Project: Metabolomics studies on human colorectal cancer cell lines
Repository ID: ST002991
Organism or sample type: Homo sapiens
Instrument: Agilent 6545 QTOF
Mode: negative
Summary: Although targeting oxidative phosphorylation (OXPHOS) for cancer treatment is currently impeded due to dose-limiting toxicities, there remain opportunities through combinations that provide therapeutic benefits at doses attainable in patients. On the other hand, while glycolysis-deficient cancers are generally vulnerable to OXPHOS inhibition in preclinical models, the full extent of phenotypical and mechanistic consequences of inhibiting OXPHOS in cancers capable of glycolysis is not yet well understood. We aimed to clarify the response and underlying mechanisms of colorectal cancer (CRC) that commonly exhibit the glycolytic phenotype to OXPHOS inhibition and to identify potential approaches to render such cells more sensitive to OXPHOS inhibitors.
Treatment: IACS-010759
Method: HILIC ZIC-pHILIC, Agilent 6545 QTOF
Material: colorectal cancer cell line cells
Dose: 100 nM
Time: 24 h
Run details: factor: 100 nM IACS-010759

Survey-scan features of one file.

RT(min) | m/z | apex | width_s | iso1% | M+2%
12.66 | 397.987 | 2.2e3 | 31 | - | -
12.66 | 139.015 | 2.1e3 | 85 | - | -
12.67 | 154.054 | 2.1e3 | 18 | - | -
12.70 | 322.031 | 2.6e3 | 4 | - | -
12.71 | 147.028 | 2.7e3 | 11 | - | -
12.73 | 173.098 | 3.3e3 | 27 | - | -
12.73 | 122.982 | 3.1e3 | 78 | - | -
12.73 | 301.120 | 2.9e3 | 9 | - | -
12.74 | 189.041 | 5.8e3 | 24 | - | -
12.76 | 122.968 | 6.3e3 | 74 | - | -
12.76 | 125.005 | 4.0e3 | 19 | - | -
12.77 | 233.020 | 6.6e3 | 51 | - | -
12.77 | 233.039 | 3.6e3 | 50 | - | -
12.77 | 247.456 | 2.6e3 | 3 | - | -
12.79 | 560.899 | 7.9e3 | 28 | - | -
12.79 | 124.991 | 7.5e3 | 22 | - | -
12.79 | 120.053 | 4.9e3 | 9 | - | -
12.82 | 150.040 | 4.1e3 | 22 | - | -
12.83 | 319.077 | 8.1e3 | 18 | 22 | 11
12.84 | 435.106 | 5.8e3 | 11 | - | -
12.84 | 112.028 | 2.3e3 | 68 | - | -
12.85 | 319.098 | 4.0e3 | 19 | - | -
12.86 | 188.036 | 8.4e3 | 42 | - | -
12.86 | 188.052 | 4.2e3 | 47 | - | -
12.86 | 416.112 | 4.0e3 | 27 | - | -
12.86 | 112.016 | 3.9e3 | 137 | - | -
12.86 | 100.041 | 2.4e3 | 23 | - | -
12.88 | 187.061 | 4.6e3 | 18 | - | -
12.88 | 436.086 | 2.9e3 | 81 | - | -
12.88 | 143.071 | 2.2e3 | 21 | - | -
12.89 | 231.005 | 3.5e3 | 3 | - | -
12.89 | 96.990 | 2.5e3 | 17 | - | -
12.90 | 322.030 | 6.5e3 | 21 | - | -
12.91 | 326.032 | 2.9e3 | 15 | - | -
12.91 | 158.053 | 2.8e3 | 26 | - | -
12.92 | 603.985 | 2.6e3 | 7 | - | -
12.93 | 189.081 | 5.6e3 | 8 | - | -
12.93 | 293.115 | 3.4e3 | 26 | - | -
12.94 | 189.093 | 3.6e3 | 15 | - | -
12.94 | 173.974 | 2.7e3 | 33 | - | -
